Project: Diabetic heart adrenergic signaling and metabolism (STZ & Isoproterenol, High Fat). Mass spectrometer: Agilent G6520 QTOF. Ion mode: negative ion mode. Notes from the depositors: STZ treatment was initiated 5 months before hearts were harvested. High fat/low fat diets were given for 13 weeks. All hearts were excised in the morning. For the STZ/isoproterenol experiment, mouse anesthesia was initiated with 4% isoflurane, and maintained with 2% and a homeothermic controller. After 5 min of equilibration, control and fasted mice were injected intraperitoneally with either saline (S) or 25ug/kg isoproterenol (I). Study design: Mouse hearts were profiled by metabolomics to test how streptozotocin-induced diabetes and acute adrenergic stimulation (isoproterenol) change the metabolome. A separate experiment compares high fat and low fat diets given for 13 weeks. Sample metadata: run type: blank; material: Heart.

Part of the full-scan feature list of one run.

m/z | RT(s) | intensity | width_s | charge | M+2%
440.873 | 1155 | 5.3e2 | 10 | - | -
447.276 | 1156 | 1.1e3 | 65 | - | -
290.909 | 1156 | 9.8e2 | 16 | - | -
176.050 | 1156 | 7.0e2 | 16 | - | -
491.264 | 1156 | 5.6e2 | 9 | - | -
259.923 | 1157 | 8.2e2 | 9 | - | -
325.022 | 1157 | 7.1e2 | 11 | - | -
209.935 | 1157 | 6.8e2 | 7 | - | -
197.959 | 1157 | 5.8e2 | 4 | - | -
168.983 | 1158 | 6.5e2 | 15 | - | -
274.883 | 1159 | 1.0e3 | 11 | - | -
255.233 | 1159 | 9.5e2 | 49 | - | -
283.264 | 1159 | 8.3e2 | 42 | - | -
473.286 | 1159 | 7.9e2 | 18 | - | -
138.940 | 1159 | 6.2e2 | 9 | - | -
338.899 | 1160 | 6.7e2 | 15 | - | -
229.014 | 1160 | 5.7e2 | 10 | - | -
364.237 | 1160 | 5.4e2 | 8 | - | -
489.280 | 1161 | 1.3e3 | 27 | - | -
294.894 | 1161 | 9.7e2 | 14 | - | -
390.255 | 1161 | 9.2e2 | 85 | - | -
503.278 | 1162 | 1.1e3 | 62 | - | -
116.960 | 1162 | 1.1e3 | 14 | - | -
248.972 | 1162 | 5.6e2 | 15 | - | -
332.863 | 1163 | 8.5e2 | 12 | - | -
501.270 | 1163 | 7.5e2 | 27 | - | -
155.948 | 1164 | 1.0e3 | 24 | - | -
219.845 | 1164 | 7.5e2 | 9 | - | -
365.890 | 1164 | 5.9e2 | 20 | - | -
343.019 | 1164 | 5.2e2 | 9 | - | -
325.013 | 1165 | 9.5e2 | 5 | - | -
423.277 | 1165 | 7.8e2 | 35 | - | -
488.290 | 1165 | 7.1e2 | 13 | - | -
257.819 | 1165 | 6.4e2 | 10 | - | -
193.983 | 1165 | 6.1e2 | 8 | - | -
174.060 | 1165 | 5.7e2 | 33 | - | -
221.843 | 1165 | 5.5e2 | 24 | - | -
323.002 | 1166 | 1.2e3 | 9 | - | -
370.869 | 1166 | 7.4e2 | 14 | - | -
504.301 | 1166 | 5.8e2 | 20 | - | -
188.979 | 1166 | 5.6e2 | 12 | - | -
959.973 | 1167 | 1.1e3 | 44 | - | -
476.330 | 1167 | 6.4e2 | 6 | - | -
235.923 | 1167 | 6.0e2 | 8 | - | -
156.944 | 1168 | 1.1e3 | 9 | - | -
116.955 | 1168 | 9.6e2 | 14 | - | -
270.897 | 1168 | 7.3e2 | 8 | - | -
693.973 | 1168 | 7.3e2 | 60 | - | -
490.294 | 1168 | 5.3e2 | 19 | - | -
434.298 | 1169 | 1.2e3 | 68 | - | -
288.083 | 1169 | 6.7e2 | 33 | - | -
290.904 | 1170 | 1.0e3 | 8 | - | -
1040.036 | 1170 | 7.4e2 | 95 | - | -
260.921 | 1170 | 7.3e2 | 15 | - | -
364.238 | 1170 | 5.8e2 | 10 | - | -
289.912 | 1171 | 8.9e2 | 7 | - | -
450.311 | 1171 | 7.6e2 | 13 | - | -
255.236 | 1172 | 8.2e2 | 10 | - | -
711.947 | 1172 | 6.1e2 | 5 | - | -
160.841 | 1173 | 8.4e2 | 15 | - | -
216.913 | 1175 | 8.5e2 | 11 | - | -
475.299 | 1175 | 5.8e2 | 8 | - | -
426.882 | 1175 | 5.5e2 | 5 | - | -
252.915 | 1176 | 1.2e3 | 5 | - | -
176.900 | 1176 | 1.1e3 | 14 | - | -
176.045 | 1176 | 9.2e2 | 63 | - | -
330.892 | 1176 | 8.2e2 | 6 | - | -
1017.965 | 1176 | 7.4e2 | 10 | - | -
450.303 | 1176 | 6.3e2 | 7 | - | -
197.806 | 1176 | 6.1e2 | 6 | - | -
530.320 | 1177 | 5.2e2 | 15 | - | -
248.974 | 1178 | 6.2e2 | 20 | - | -
195.909 | 1179 | 8.3e2 | 10 | - | -
235.923 | 1180 | 6.7e2 | 25 | - | -
477.272 | 1180 | 5.9e2 | 28 | - | -
370.868 | 1181 | 6.9e2 | 12 | - | -
459.310 | 1181 | 5.5e2 | 16 | - | -
255.825 | 1181 | 5.2e2 | 28 | - | -
367.923 | 1182 | 9.6e2 | 12 | - | -
138.983 | 1182 | 5.8e2 | 8 | - | -
120.977 | 1182 | 5.1e2 | 9 | - | -
197.957 | 1183 | 1.1e3 | 16 | - | -
199.956 | 1183 | 5.1e2 | 11 | - | -
348.918 | 1184 | 1.2e3 | 8 | - | -
444.902 | 1184 | 8.5e2 | 10 | 1 | -
368.924 | 1184 | 6.3e2 | 7 | - | -
408.280 | 1185 | 9.4e2 | 8 | - | -
294.894 | 1185 | 8.3e2 | 15 | - | -
617.348 | 1185 | 5.7e2 | 42 | - | -
116.958 | 1186 | 9.4e2 | 10 | - | -
462.272 | 1186 | 7.5e2 | 36 | - | -
325.023 | 1186 | 6.3e2 | 13 | - | -
335.903 | 1187 | 1.0e3 | 64 | - | -
440.874 | 1187 | 6.8e2 | 18 | - | -
352.861 | 1189 | 8.1e2 | 23 | - | -
981.294 | 1189 | 6.3e2 | 7 | - | -
370.872 | 1189 | 6.2e2 | 16 | - | -
530.322 | 1189 | 6.0e2 | 13 | - | -
136.892 | 1189 | 5.8e2 | 14 | - | -
198.903 | 1189 | 5.7e2 | 12 | - | -
991.949 | 1189 | 5.5e2 | 41 | - | -
325.022 | 1190 | 7.4e2 | 31 | - | -
338.896 | 1190 | 7.2e2 | 57 | - | -
275.221 | 1191 | 1.1e3 | 45 | - | -
176.905 | 1191 | 8.5e2 | 6 | - | -
490.289 | 1191 | 6.0e2 | 10 | - | -
350.862 | 1191 | 5.2e2 | 13 | - | -
209.935 | 1192 | 8.6e2 | 37 | - | -
473.286 | 1192 | 7.9e2 | 11 | - | -
247.043 | 1192 | 7.6e2 | 43 | - | -
397.865 | 1192 | 5.7e2 | 26 | - | -
216.917 | 1193 | 6.9e2 | 16 | - | -
450.306 | 1193 | 6.3e2 | 19 | - | -
1184.030 | 1193 | 5.3e2 | 10 | - | -
380.906 | 1193 | 5.1e2 | 17 | - | -
364.236 | 1193 | 5.1e2 | 9 | - | -
257.820 | 1194 | 6.4e2 | 32 | - | -
259.925 | 1195 | 7.9e2 | 9 | - | -
260.919 | 1195 | 7.3e2 | 50 | - | -
491.265 | 1195 | 6.3e2 | 14 | - | -
294.890 | 1196 | 1.1e3 | 19 | - | -
370.870 | 1196 | 8.0e2 | 16 | - | -
501.272 | 1196 | 5.2e2 | 9 | - | -
219.846 | 1197 | 6.1e2 | 18 | - | -
293.892 | 1198 | 1.3e3 | 112 | - | -
489.280 | 1198 | 1.3e3 | 88 | - | -
476.335 | 1198 | 6.2e2 | 9 | - | -
273.885 | 1199 | 5.7e2 | 48 | - | -
216.019 | 1201 | 5.8e2 | 6 | - | -
439.053 | 1202 | 1.2e3 | 8 | - | -
517.029 | 1202 | 1.2e3 | 8 | - | -
144.049 | 1202 | 9.5e2 | 8 | - | -
473.277 | 1202 | 7.8e2 | 14 | - | -
363.082 | 1203 | 1.0e3 | 9 | - | -
421.038 | 1203 | 9.7e2 | 11 | - | -
399.027 | 1203 | 5.7e2 | 9 | - | -
173.078 | 1203 | 5.2e2 | 18 | - | -
332.860 | 1204 | 8.0e2 | 58 | - | -
138.940 | 1204 | 7.8e2 | 30 | - | -
59.015 | 1204 | 6.8e2 | 23 | - | -
275.105 | 1204 | 5.6e2 | 4 | - | -
359.073 | 1204 | 5.4e2 | 6 | - | -
1015.995 | 1204 | 5.4e2 | 28 | - | -
967.002 | 1204 | 5.2e2 | 53 | - | -
416.270 | 1205 | 7.1e2 | 75 | - | -
364.238 | 1205 | 5.3e2 | 19 | - | -
488.285 | 1207 | 7.4e2 | 61 | - | -
330.916 | 1207 | 6.0e2 | 11 | - | -
440.871 | 1207 | 5.6e2 | 12 | - | -
463.271 | 1208 | 1.0e3 | 94 | - | -
959.981 | 1208 | 6.8e2 | 7 | - | -
504.303 | 1209 | 6.8e2 | 8 | - | -
283.263 | 1209 | 6.5e2 | 8 | - | -
116.959 | 1210 | 1.2e3 | 25 | - | -
260.921 | 1210 | 7.5e2 | 12 | - | -
330.862 | 1210 | 7.1e2 | 22 | - | -
447.275 | 1212 | 1.2e3 | 60 | - | -
188.940 | 1212 | 5.9e2 | 23 | - | -
137.936 | 1212 | 5.2e2 | 13 | - | -
283.266 | 1213 | 7.7e2 | 8 | - | -
247.047 | 1213 | 6.6e2 | 14 | - | -
160.840 | 1213 | 6.0e2 | 9 | - | -
160.844 | 1214 | 5.5e2 | 11 | - | -
316.882 | 1214 | 5.4e2 | 5 | - | -
197.960 | 1214 | 5.3e2 | 10 | - | -
408.284 | 1215 | 8.5e2 | 28 | - | -
230.918 | 1215 | 5.7e2 | 8 | - | -
959.975 | 1216 | 8.4e2 | 72 | - | -
477.270 | 1216 | 6.3e2 | 13 | - | -
1033.932 | 1216 | 5.1e2 | 10 | - | -
255.234 | 1217 | 8.5e2 | 42 | - | -
302.933 | 1217 | 5.3e2 | 12 | - | -
114.934 | 1218 | 9.9e2 | 16 | - | -
174.059 | 1218 | 7.1e2 | 41 | - | -
958.226 | 1218 | 5.7e2 | 13 | - | -
473.281 | 1218 | 5.6e2 | 17 | - | -
693.977 | 1218 | 5.3e2 | 7 | - | -
289.910 | 1220 | 9.4e2 | 43 | - | -
176.903 | 1220 | 7.2e2 | 17 | - | -
314.907 | 1221 | 1.1e3 | 21 | - | -
195.908 | 1221 | 5.9e2 | 19 | - | -
464.268 | 1221 | 5.2e2 | 6 | - | -
257.924 | 1223 | 1.2e3 | 23 | - | -
259.920 | 1224 | 1.1e3 | 14 | - | -
268.905 | 1226 | 9.7e2 | 6 | - | -
290.906 | 1226 | 8.7e2 | 30 | - | -
434.294 | 1226 | 8.5e2 | 12 | - | -
160.842 | 1226 | 7.9e2 | 19 | - | -
138.941 | 1226 | 7.3e2 | 4 | - | -
330.859 | 1226 | 6.2e2 | 9 | - | -
176.047 | 1227 | 7.2e2 | 25 | - | -
260.921 | 1229 | 1.1e3 | 43 | - | -
450.305 | 1229 | 6.8e2 | 26 | - | -
136.893 | 1229 | 6.1e2 | 9 | - | -
316.881 | 1229 | 5.2e2 | 16 | - | -
219.847 | 1230 | 5.2e2 | 28 | - | -
350.865 | 1230 | 5.2e2 | 8 | - | -
311.907 | 1231 | 1.2e3 | 36 | - | -
270.902 | 1231 | 7.7e2 | 4 | - | -
1010.004 | 1231 | 6.5e2 | 75 | - | -
216.915 | 1231 | 5.8e2 | 47 | - | -
309.105 | 1231 | 5.5e2 | 9 | - | -
318.881 | 1231 | 5.4e2 | 9 | - | -
233.060 | 1234 | 8.2e2 | 10 | - | -
138.937 | 1235 | 7.1e2 | 8 | - | -
693.969 | 1235 | 5.1e2 | 42 | - | -
318.890 | 1236 | 6.3e2 | 9 | - | -
302.928 | 1236 | 6.0e2 | 14 | - | -
444.239 | 1236 | 5.3e2 | 10 | - | -
434.299 | 1237 | 1.1e3 | 25 | - | -
283.264 | 1237 | 8.7e2 | 46 | - | -
469.946 | 1237 | 5.4e2 | 48 | - | -
141.014 | 1237 | 5.2e2 | 14 | - | -
432.267 | 1238 | 5.3e2 | 47 | - | -
530.327 | 1238 | 5.2e2 | 11 | - | -
270.898 | 1239 | 6.9e2 | 9 | - | -
299.817 | 1239 | 6.6e2 | 11 | - | -
442.867 | 1239 | 6.1e2 | 40 | - | -
603.962 | 1240 | 1.1e3 | 148 | - | -
299.821 | 1240 | 9.5e2 | 59 | - | -
330.917 | 1240 | 7.3e2 | 23 | - | -
501.267 | 1240 | 6.1e2 | 25 | - | -
395.869 | 1240 | 5.2e2 | 26 | - | -
247.045 | 1241 | 6.1e2 | 31 | - | -
416.271 | 1242 | 5.4e2 | 16 | - | -
230.916 | 1242 | 5.2e2 | 29 | - | -
370.870 | 1243 | 9.8e2 | 37 | - | -
209.935 | 1243 | 8.5e2 | 16 | - | -
408.279 | 1243 | 6.7e2 | 15 | - | -
313.907 | 1245 | 5.5e2 | 35 | - | -
365.890 | 1246 | 8.1e2 | 48 | - | -
138.941 | 1246 | 7.7e2 | 27 | - | -
197.811 | 1246 | 5.9e2 | 10 | - | -
268.902 | 1247 | 1.1e3 | 37 | - | -
311.909 | 1247 | 9.6e2 | 12 | - | -
314.903 | 1248 | 9.6e2 | 15 | - | -
503.277 | 1248 | 9.1e2 | 55 | - | -
280.904 | 1248 | 5.9e2 | 9 | - | -
160.842 | 1248 | 5.2e2 | 43 | - | -
197.957 | 1249 | 5.3e2 | 25 | - | -
293.891 | 1250 | 1.3e3 | 9 | - | -
423.277 | 1251 | 7.8e2 | 23 | - | -
162.839 | 1251 | 5.5e2 | 32 | - | -
255.823 | 1252 | 6.8e2 | 7 | - | -
188.939 | 1252 | 6.3e2 | 41 | - | -
259.921 | 1253 | 1.3e3 | 40 | - | -
316.882 | 1253 | 6.3e2 | 4 | - | -
156.945 | 1254 | 1.3e3 | 16 | - | -
116.956 | 1254 | 1.1e3 | 24 | - | -
370.870 | 1254 | 1.1e3 | 24 | - | -
290.909 | 1254 | 7.5e2 | 28 | - | -
379.922 | 1254 | 5.1e2 | 26 | - | -
311.906 | 1255 | 9.6e2 | 36 | - | -
235.925 | 1256 | 5.8e2 | 10 | - | -
325.025 | 1257 | 6.9e2 | 18 | - | -
330.860 | 1257 | 5.3e2 | 5 | - | -
330.914 | 1258 | 7.7e2 | 7 | - | -
263.007 | 1259 | 9.8e2 | 22 | - | -
209.933 | 1259 | 6.9e2 | 12 | - | -
314.906 | 1260 | 7.5e2 | 10 | - | -
395.865 | 1260 | 5.3e2 | 8 | - | -
984.005 | 1261 | 9.8e2 | 4 | - | -
216.914 | 1261 | 6.3e2 | 14 | - | -
314.911 | 1262 | 9.1e2 | 7 | - | -
408.283 | 1262 | 7.9e2 | 61 | - | -
476.337 | 1262 | 5.4e2 | 5 | - | -
197.902 | 1263 | 5.9e2 | 8 | - | -
416.269 | 1263 | 5.7e2 | 36 | - | -
137.936 | 1263 | 5.4e2 | 14 | - | -
118.928 | 1265 | 5.4e2 | 8 | - | -
477.263 | 1265 | 5.3e2 | 25 | - | -
117.930 | 1266 | 8.7e2 | 14 | - | -
376.857 | 1266 | 5.8e2 | 17 | - | -
428.838 | 1267 | 1.2e3 | 27 | - | -
137.892 | 1267 | 8.8e2 | 10 | - | -
275.107 | 1267 | 7.1e2 | 23 | - | -
302.929 | 1267 | 6.3e2 | 29 | - | -
503.273 | 1268 | 8.2e2 | 12 | - | -
138.939 | 1268 | 8.1e2 | 20 | - | -
174.903 | 1268 | 6.3e2 | 11 | - | -
132.900 | 1269 | 9.4e2 | 7 | - | -
434.295 | 1269 | 7.1e2 | 25 | - | -
280.901 | 1269 | 5.4e2 | 41 | - | -
310.988 | 1270 | 8.3e2 | 14 | - | -
462.267 | 1270 | 5.6e2 | 12 | - | -
423.274 | 1272 | 8.2e2 | 20 | - | -
332.860 | 1272 | 7.7e2 | 20 | - | -
197.904 | 1272 | 5.9e2 | 14 | - | -
503.280 | 1273 | 8.4e2 | 22 | - | -
473.281 | 1273 | 6.9e2 | 18 | - | -
1010.003 | 1275 | 6.0e2 | 21 | - | -
489.282 | 1276 | 1.0e3 | 31 | - | -
462.273 | 1277 | 6.5e2 | 6 | - | -
275.220 | 1278 | 8.8e2 | 84 | - | -
325.024 | 1278 | 5.6e2 | 7 | - | -
313.907 | 1278 | 5.5e2 | 11 | - | -
444.245 | 1278 | 5.1e2 | 29 | - | -
176.046 | 1279 | 9.0e2 | 72 | - | -
259.924 | 1280 | 1.3e3 | 9 | - | -
489.277 | 1280 | 9.7e2 | 7 | - | -
314.903 | 1282 | 8.6e2 | 10 | - | -
195.033 | 1283 | 6.2e2 | 10 | - | -
132.987 | 1284 | 5.1e2 | 13 | - | -
447.274 | 1285 | 9.8e2 | 69 | - | -
503.276 | 1285 | 8.3e2 | 57 | - | -
440.875 | 1285 | 7.7e2 | 9 | - | -
325.018 | 1285 | 5.4e2 | 11 | - | -
501.265 | 1285 | 5.3e2 | 23 | - | -
192.910 | 1286 | 9.3e2 | 8 | - | -
209.935 | 1286 | 8.6e2 | 35 | - | -
299.821 | 1286 | 7.4e2 | 55 | - | -
581.364 | 1286 | 5.2e2 | 24 | - | -
938.997 | 1287 | 9.4e2 | 225 | - | -
215.914 | 1287 | 5.1e2 | 48 | - | -
711.940 | 1288 | 6.9e2 | 118 | - | -
491.264 | 1288 | 6.4e2 | 7 | - | -
138.942 | 1289 | 7.9e2 | 5 | - | -
98.953 | 1289 | 6.8e2 | 8 | - | -
313.907 | 1289 | 6.6e2 | 23 | - | -
177.899 | 1289 | 5.4e2 | 8 | - | -
330.912 | 1291 | 8.6e2 | 9 | - | -
197.958 | 1292 | 7.7e2 | 20 | - | -
473.282 | 1292 | 6.1e2 | 43 | - | -
276.933 | 1292 | 5.2e2 | 7 | - | -
216.913 | 1293 | 5.9e2 | 22 | - | -
397.866 | 1294 | 7.2e2 | 55 | - | -
477.276 | 1294 | 5.3e2 | 12 | - | -
255.233 | 1295 | 1.1e3 | 141 | - | -
270.901 | 1295 | 8.7e2 | 9 | - | -
235.923 | 1295 | 7.2e2 | 46 | - | -
711.932 | 1295 | 6.2e2 | 6 | - | -
435.280 | 1296 | 6.7e2 | 16 | - | -
959.971 | 1296 | 6.5e2 | 36 | - | -
137.937 | 1296 | 5.5e2 | 84 | - | -
395.870 | 1297 | 7.4e2 | 41 | - | -
275.217 | 1298 | 5.9e2 | 11 | - | -
423.276 | 1299 | 7.4e2 | 38 | - | -
332.860 | 1299 | 6.3e2 | 6 | - | -
314.905 | 1300 | 1.0e3 | 7 | - | -
120.039 | 1300 | 7.1e2 | 28 | - | -
276.928 | 1300 | 5.8e2 | 16 | - | -
463.271 | 1301 | 9.2e2 | 8 | - | -
603.959 | 1301 | 8.9e2 | 19 | - | -
176.043 | 1303 | 7.6e2 | 19 | - | -
197.955 | 1303 | 5.5e2 | 11 | - | -
259.923 | 1304 | 1.3e3 | 19 | - | -
233.056 | 1304 | 1.1e3 | 13 | - | -
314.909 | 1304 | 1.0e3 | 7 | - | -
209.932 | 1304 | 9.6e2 | 22 | - | -
188.942 | 1304 | 5.4e2 | 7 | - | -
112.938 | 1305 | 5.2e2 | 30 | - | -
504.292 | 1305 | 5.2e2 | 12 | - | -
275.106 | 1306 | 6.9e2 | 35 | - | -
365.889 | 1306 | 6.3e2 | 17 | - | -
1010.010 | 1306 | 5.3e2 | 48 | - | -
432.268 | 1306 | 5.3e2 | 16 | - | -
290.905 | 1307 | 7.9e2 | 36 | - | -
380.908 | 1307 | 7.2e2 | 31 | - | -
463.267 | 1307 | 6.9e2 | 6 | - | -
302.929 | 1307 | 5.5e2 | 17 | - | -
1015.993 | 1307 | 5.2e2 | 94 | - | -
294.891 | 1308 | 1.2e3 | 139 | - | -
311.904 | 1309 | 1.2e3 | 17 | - | -
318.888 | 1309 | 8.4e2 | 14 | - | -
332.857 | 1309 | 7.7e2 | 13 | - | -
276.932 | 1309 | 5.8e2 | 7 | - | -
477.264 | 1309 | 5.4e2 | 8 | - | -
128.035 | 1310 | 1.2e3 | 83 | - | -
365.892 | 1310 | 5.8e2 | 43 | - | -
501.260 | 1310 | 5.3e2 | 20 | - | -
176.901 | 1311 | 1.3e3 | 21 | - | -
314.904 | 1311 | 8.8e2 | 14 | - | -
325.018 | 1311 | 6.5e2 | 16 | - | -
268.901 | 1312 | 1.0e3 | 26 | - | -
442.867 | 1312 | 7.2e2 | 55 | - | -
463.271 | 1313 | 6.8e2 | 12 | - | -
330.919 | 1315 | 9.1e2 | 21 | - | -
434.293 | 1315 | 5.8e2 | 15 | - | -
233.061 | 1316 | 9.4e2 | 7 | - | -
489.279 | 1317 | 7.8e2 | 18 | - | -
474.847 | 1318 | 7.5e2 | 6 | - | -
439.875 | 1318 | 5.8e2 | 10 | - | -
289.908 | 1323 | 8.0e2 | 6 | - | -
270.896 | 1323 | 8.0e2 | 7 | - | -
235.927 | 1324 | 6.3e2 | 10 | - | -
462.268 | 1324 | 5.3e2 | 7 | - | -
152.938 | 1324 | 5.3e2 | 14 | - | -
397.868 | 1324 | 7.6e2 | 12 | - | -
283.263 | 1324 | 7.5e2 | 45 | - | -
462.277 | 1324 | 5.2e2 | 10 | - | -
518.847 | 1324 | 5.1e2 | 37 | - | -
116.955 | 1325 | 1.2e3 | 11 | - | -
463.267 | 1326 | 5.6e2 | 13 | - | -
233.049 | 1327 | 9.4e2 | 12 | - | -
247.050 | 1327 | 6.3e2 | 15 | - | -
603.960 | 1328 | 9.3e2 | 168 | - | -
332.859 | 1328 | 7.2e2 | 62 | - | -
297.825 | 1328 | 7.1e2 | 18 | - | -
146.027 | 1328 | 5.1e2 | 17 | - | -
338.896 | 1329 | 1.1e3 | 96 | - | -
